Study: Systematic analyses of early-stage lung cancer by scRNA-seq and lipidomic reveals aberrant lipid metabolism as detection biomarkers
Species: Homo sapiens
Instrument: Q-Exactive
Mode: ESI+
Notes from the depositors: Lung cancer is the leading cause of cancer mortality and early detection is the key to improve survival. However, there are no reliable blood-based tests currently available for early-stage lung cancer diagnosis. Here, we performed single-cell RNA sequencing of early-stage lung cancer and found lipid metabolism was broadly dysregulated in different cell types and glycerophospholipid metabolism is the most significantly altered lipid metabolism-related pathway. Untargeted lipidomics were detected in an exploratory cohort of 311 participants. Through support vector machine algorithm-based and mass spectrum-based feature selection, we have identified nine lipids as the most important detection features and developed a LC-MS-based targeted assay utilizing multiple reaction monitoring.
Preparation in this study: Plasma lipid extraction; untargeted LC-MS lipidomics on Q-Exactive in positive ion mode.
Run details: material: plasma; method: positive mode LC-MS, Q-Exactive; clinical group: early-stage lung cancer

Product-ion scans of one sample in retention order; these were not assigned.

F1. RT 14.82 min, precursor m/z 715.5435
**MAIN PEAKS [>25%]** 647.5587
**OTHER PEAKS [<25%]** 648.5628, 370.3539, 369.3522, 95.0862, 90.9772, 71.9517, 57.0707

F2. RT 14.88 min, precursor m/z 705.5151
**MAIN PEAKS [>25%]** 80.9485
**OTHER PEAKS [<25%]** 647.5586, 184.0732, 91.9345, 91.9279

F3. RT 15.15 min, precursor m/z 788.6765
**MAIN PEAKS [>25%]** 184.0735
**OTHER PEAKS [<25%]** 367.3360, 185.0772, 125.0001, 91.9319, 86.0971, 81.0707, 60.0817

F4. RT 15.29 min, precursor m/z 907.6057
**MAIN PEAKS [>25%]** 184.0736, 91.9305
**OTHER PEAKS [<25%]** 446.0509, 445.3084, 125.0000, 121.9219, 86.0971, 83.9332, 69.9031

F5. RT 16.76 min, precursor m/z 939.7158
**MAIN PEAKS [>25%]** 881.7589, 80.9485
**OTHER PEAKS [<25%]** 916.9830, 882.7584, 599.4993, 588.1042, 291.7607, 107.0858, 91.9330, 81.0706

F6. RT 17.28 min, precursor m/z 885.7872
**MAIN PEAKS [>25%]** 885.7888
**OTHER PEAKS [<25%]** 833.7458, 651.0236, 601.5171, 184.0729, 127.9796, 123.1173, 95.0861, 91.9297, 85.1018, 81.0705, 71.0864

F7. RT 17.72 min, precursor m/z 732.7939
**MAIN PEAKS [>25%]** 732.7957
**OTHER PEAKS [<25%]** 528.6589, 400.7258, 179.9977, 160.8895, 106.9161, 91.9303, 78.9864, 53.0089
